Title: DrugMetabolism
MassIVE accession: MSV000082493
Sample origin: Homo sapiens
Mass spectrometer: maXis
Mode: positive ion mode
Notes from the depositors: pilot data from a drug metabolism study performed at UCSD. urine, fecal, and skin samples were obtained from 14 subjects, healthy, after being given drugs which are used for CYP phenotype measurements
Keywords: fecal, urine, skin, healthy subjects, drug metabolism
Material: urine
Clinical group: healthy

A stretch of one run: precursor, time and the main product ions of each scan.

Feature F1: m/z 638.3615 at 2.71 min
strong (>30%): 638.362
medium (5-30%): 117.060 145.057 159.106 175.117 197.126 214.081 232.097 285.159 303.167 313.150 331.160 337.099 416.252 444.237 465.738 486.306 515.260 543.319 560.989 570.345 571.804 584.378 590.346 632.038 632.689
weak (<5%): 86.091 326.145 516.270 576.806

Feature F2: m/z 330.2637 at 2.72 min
strong (>30%): 149.056 328.211 330.264
medium (5-30%): 88.036 100.951 107.044 107.077 108.049 123.114 130.046 131.082 134.100 141.018 142.945 143.064 150.062 151.108 154.124 157.044 163.978 164.031 179.069 205.982 208.010 223.021 226.071 233.153 235.170 248.162 253.144 255.157 256.179 258.176 263.088 273.166 277.145

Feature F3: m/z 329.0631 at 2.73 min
strong (>30%): 122.025 130.046 149.059 164.034 223.018
medium (5-30%): 85.024 105.029 107.047 111.043 123.085 123.111 128.073 133.082 144.098 146.029 147.024 152.113 166.036 168.062 171.136 181.005 211.996 225.087 242.140 243.093 249.150 250.119 257.102 258.765 269.141 269.206 282.010 294.135 310.128 311.152 327.154

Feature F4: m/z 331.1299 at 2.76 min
strong (>30%): 331.129
medium (5-30%): 149.057
weak (<5%): 120.076 123.112 135.110 150.052 150.090 162.053 174.054 180.047 185.101 193.078 199.096 222.024 258.136 264.812 272.150 273.103 277.142 283.124 284.151 297.136 298.147 299.154 301.091 305.137 313.195 315.106 316.056 316.108 329.213

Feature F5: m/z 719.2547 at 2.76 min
strong (>30%): 371.118
medium (5-30%): 148.071 190.080 195.102 205.074 220.037 221.027 251.147 339.143 353.137 369.153 372.125 373.127 390.116 405.113 427.944 434.100 450.161 464.014 488.678 590.355 594.611 597.893 603.088 717.035
weak (<5%): 231.098 286.126 314.213 318.115 330.130 370.116 370.163 371.727 482.137 573.969 697.905

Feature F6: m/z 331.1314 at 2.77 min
strong (>30%): 331.129
medium (5-30%): 149.056 298.149
weak (<5%): 83.017 131.082 150.063 151.060 209.118 215.144 221.152 231.139 249.167 258.126 259.131 272.148 273.156 279.153 283.130 292.959 315.090 316.108 317.118 319.104 325.159 329.106 329.213

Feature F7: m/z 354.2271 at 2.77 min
strong (>30%): 354.228
medium (5-30%): 117.065 133.097 134.089 151.094 152.098 181.091 181.123 197.110 201.046 211.058 211.135 215.176 223.029 226.017 233.079 235.084 235.125 240.005 247.119 250.073 255.212 263.144 273.112 280.003 287.025 289.092 295.073 295.140 301.100 329.061 333.082 336.250 337.113 352.198 352.414

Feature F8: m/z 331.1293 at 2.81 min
strong (>30%): 331.130
medium (5-30%): 149.057
weak (<5%): 135.115 150.060 150.088 153.124 169.121 180.045 217.125 248.097 265.138 272.153 283.125 288.155 289.181 297.138 298.148 316.109 329.210

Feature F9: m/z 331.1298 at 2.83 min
strong (>30%): 331.131
medium (5-30%): 149.056
weak (<5%): 111.074 121.026 135.114 150.056 165.026 167.107 169.125 183.119 188.045 189.067 189.125 205.001 207.127 229.118 247.092 249.133 258.130 259.139 271.150 272.149 278.145 279.132 283.126 285.086 297.152 298.159 298.776 299.158 300.065 301.096 311.151 315.100 316.107 329.216

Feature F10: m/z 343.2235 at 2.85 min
strong (>30%): 343.225
medium (5-30%): 118.987 163.073 164.077 177.054 196.076 215.002 269.126 341.101 341.154 341.194
weak (<5%): 105.030 106.030 137.054 140.104 149.058 165.130 167.104 180.953 197.073 201.042 223.098 261.116 261.146 261.722 263.020 265.150 273.140 275.084 281.107 281.202 285.110 301.156 325.128 326.900 341.260

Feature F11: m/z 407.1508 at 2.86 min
strong (>30%): 231.111
medium (5-30%): 232.115 233.025 235.039 274.143 318.114 322.071
weak (<5%): 203.070

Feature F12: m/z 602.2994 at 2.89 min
strong (>30%): 204.085
medium (5-30%): 126.051 133.096 138.051 168.062 186.072 222.093 283.239
weak (<5%): 144.065 205.090

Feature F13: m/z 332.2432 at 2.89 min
strong (>30%): 149.058 182.061 330.225 332.243
medium (5-30%): 85.021 123.116 150.061 150.089 151.079 152.088 154.130 168.105 184.056 253.143 300.168
weak (<5%): 121.091 183.069 227.110 255.161 283.123

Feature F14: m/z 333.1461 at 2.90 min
strong (>30%): 182.062 333.147
medium (5-30%): 149.056 150.086 152.088 300.167 331.130
weak (<5%): 120.074 136.072 150.059 151.098 168.102 183.063 184.058 284.134 295.153 299.158 301.168 331.231

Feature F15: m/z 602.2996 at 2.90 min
strong (>30%): 186.076 204.086
medium (5-30%): 133.095 138.053 148.117 164.916 168.067 186.020 187.079 205.086 221.156 222.097 231.063 242.145 247.134 249.176 267.125 283.243 285.135 286.198 295.154 308.180 331.224 349.103 353.167 359.896 381.238 382.143 417.134 428.214 429.052 438.165 442.096 470.825 500.093 565.043

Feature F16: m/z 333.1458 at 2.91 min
strong (>30%): 333.146
medium (5-30%): 149.057 150.087 152.088 182.062 300.164 331.131
weak (<5%): 93.064 120.074 121.079 130.048 137.065 150.057 151.097 152.025 153.086 155.083 161.131 167.105 168.099 168.118 183.064 194.985 195.046 213.081 223.149 242.126 256.091 277.130 283.089 283.115 299.153 301.168 331.229

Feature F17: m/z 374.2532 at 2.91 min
strong (>30%): 374.253
medium (5-30%): 135.111 149.058 171.135 179.141 297.173
weak (<5%): 95.079 109.060 125.068 144.096 147.040 147.120 150.135 153.110 153.124 169.073 177.123 194.003 195.142 198.126 203.173 205.156 205.185 214.132 215.139 233.000 270.143 272.080 295.147 300.135 309.733 338.199 339.182 343.122 355.151 369.188

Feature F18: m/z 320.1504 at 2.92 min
strong (>30%): 203.071
medium (5-30%): 175.069 204.076 320.151
weak (<5%): 160.043 229.902

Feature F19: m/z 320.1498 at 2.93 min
strong (>30%): 203.069
medium (5-30%): 204.074 220.097 284.100 285.165 320.153
weak (<5%): 131.083 189.053 212.953 224.956 226.034 227.139 282.178

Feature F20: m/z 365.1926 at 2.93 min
strong (>30%): 171.086 365.191
medium (5-30%): 121.062 133.078 135.105 140.041 141.016 151.039 168.105 182.061 187.108 196.140 197.131 201.124 201.164 206.153 215.109 221.132 239.139 243.104 250.157 253.193 254.156 268.212 270.183 286.225 302.162 303.145 306.984 311.190 313.211 317.187 318.182 329.210 331.232 355.874

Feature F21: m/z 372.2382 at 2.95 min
strong (>30%): 372.239
medium (5-30%): 85.021 133.064 141.055 147.120 149.059 150.128 153.056 165.062 169.084 171.137 172.117 179.049 186.965 186.992 189.076 194.123 228.094 259.088 265.152 277.152 283.110 286.119 291.012 309.112 313.109 322.074 322.163 327.660 337.198 338.003 348.996 349.219 359.047 367.995 370.301

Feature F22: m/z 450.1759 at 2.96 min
strong (>30%): 274.144 450.181
medium (5-30%): 86.090 152.104 159.096 160.118 189.050 210.078 217.031 235.129 237.180 249.151 252.138 274.093 275.159 276.162 277.142 331.054 333.076
weak (<5%): 148.045 161.020 165.089 173.098 177.137 187.046 253.171 263.114 269.054 273.104 275.043 280.121 284.104 293.093 310.180 366.093 400.096

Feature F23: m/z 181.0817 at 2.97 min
strong (>30%): 181.083
medium (5-30%): 85.058 95.072 121.090 123.073 135.080 141.952 143.017 144.039 156.131 157.069 158.061 159.967
weak (<5%): 107.083 137.073 158.987

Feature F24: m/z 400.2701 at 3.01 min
strong (>30%): 400.269
medium (5-30%): 277.094 352.113
weak (<5%): 81.063 119.081 121.097 133.986 135.074 160.989 161.128 162.131 173.128 175.069 178.955 183.135 184.077 185.120 187.136 196.169 197.148 209.096 221.149 224.132 239.959 243.139 256.995 259.086 295.139 295.202 314.177 323.021 323.189 329.135 330.085 341.203 398.142

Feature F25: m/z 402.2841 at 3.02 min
strong (>30%): 402.285
medium (5-30%): 161.132 207.095 229.087 236.104 253.152 262.078 356.997 366.104 400.270
weak (<5%): 123.060 129.053 133.101 141.014 151.035 225.097 225.124 229.059 233.065 235.068 245.028 275.208 297.038 324.183 336.994 341.108 345.172 349.203 351.030 356.211 365.098 377.003 379.053 383.108 397.030 400.183

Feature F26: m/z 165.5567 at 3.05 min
strong (>30%): 84.954 100.055 101.065 120.975 125.054 125.981 126.060 138.070 143.993 145.044 155.050 157.035 160.023
medium (5-30%): 93.066 112.081 154.060 156.060

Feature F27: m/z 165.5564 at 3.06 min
strong (>30%): 84.951 98.026 101.056 102.966 121.096 125.982 145.043 151.081 155.050 156.021

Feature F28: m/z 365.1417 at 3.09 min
strong (>30%): 363.214 365.137
medium (5-30%): 131.061 163.107 177.129 199.018 221.013 269.185 271.201 277.093 286.139 288.095 288.158 351.034 363.180
weak (<5%): 135.024 143.084 167.085 181.084 187.066 189.085 192.023 193.083 195.133 204.063 234.949 266.835 267.170 275.154 284.184 285.168 286.189 299.202 330.217 331.140 350.212

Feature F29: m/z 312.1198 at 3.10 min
strong (>30%): 85.023 310.201 312.119
medium (5-30%): 149.058 149.093 251.126 252.131

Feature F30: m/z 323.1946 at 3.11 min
strong (>30%): 323.195
medium (5-30%): 103.054 144.100 164.040 191.065 196.030 213.108 227.143 233.018 261.140 271.203 277.096 287.214 304.197 321.172
weak (<5%): 75.094 122.007 122.023 161.058 163.926 179.139 199.103 205.155 215.130 219.029 287.164 295.025 299.088 305.133 305.214 307.134

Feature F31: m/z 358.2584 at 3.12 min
strong (>30%): 358.262
medium (5-30%): 96.083 143.043 163.067 179.138 261.185 323.193 356.236
weak (<5%): 79.047 81.064 85.022 87.040 95.044 95.075 137.126 167.057 168.072 180.143 186.983 189.127 195.134 197.141 201.052 203.101 225.147 238.135 241.921 270.156 282.155 307.054 315.018 325.000 328.112 339.230 339.966 343.295

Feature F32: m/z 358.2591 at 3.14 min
strong (>30%): 356.247 358.259
medium (5-30%): 83.078 105.028 130.086 135.110 144.093 145.050 147.107 149.096 157.046 163.070 164.033 176.085 179.136 196.075 211.097 217.157 228.019 231.139 232.149 255.156 259.922 265.177 276.114 276.164 283.166 305.185 307.210 315.118 320.175 321.117 321.238 328.166 341.278 356.078

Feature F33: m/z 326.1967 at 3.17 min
strong (>30%): 326.197
medium (5-30%): 85.022 165.086 183.100 267.121
weak (<5%): 86.025 144.098 184.104 209.113 268.128 324.210

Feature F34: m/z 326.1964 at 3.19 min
strong (>30%): 267.123 326.196
medium (5-30%): 85.022 183.100
weak (<5%): 144.099 165.086 184.102 268.125 324.211

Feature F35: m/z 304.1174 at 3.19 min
strong (>30%): 201.054
medium (5-30%): 202.054 302.233 304.115
weak (<5%): 192.985

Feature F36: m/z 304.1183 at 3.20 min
strong (>30%): 201.053
medium (5-30%): 85.022 202.059 243.158 302.232 304.118
weak (<5%): 101.094 157.063 213.142 221.035 244.996 275.199

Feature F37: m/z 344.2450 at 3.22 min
strong (>30%): 163.073 344.245
medium (5-30%): 85.060 107.080 133.026 163.113 169.040 175.095 185.115 200.169 208.014 212.957 231.131 235.133 236.886 241.137 251.047 263.201 265.072 266.123 270.124 273.189 289.211 297.008 297.136 303.084 306.148 340.875 342.093

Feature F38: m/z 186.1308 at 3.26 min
strong (>30%): 163.113
medium (5-30%): 75.016 100.062 127.092 133.135 143.991 145.108 146.102 165.028 175.052 181.122 186.127
weak (<5%): 102.963 116.040 116.967 135.939

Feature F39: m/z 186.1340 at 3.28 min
strong (>30%): 163.112
medium (5-30%): 93.031 118.938 127.090 130.086 145.099 146.103 147.020 163.149 176.055 181.124 186.131
weak (<5%): 164.110

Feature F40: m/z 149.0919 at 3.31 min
strong (>30%): 105.026 128.943
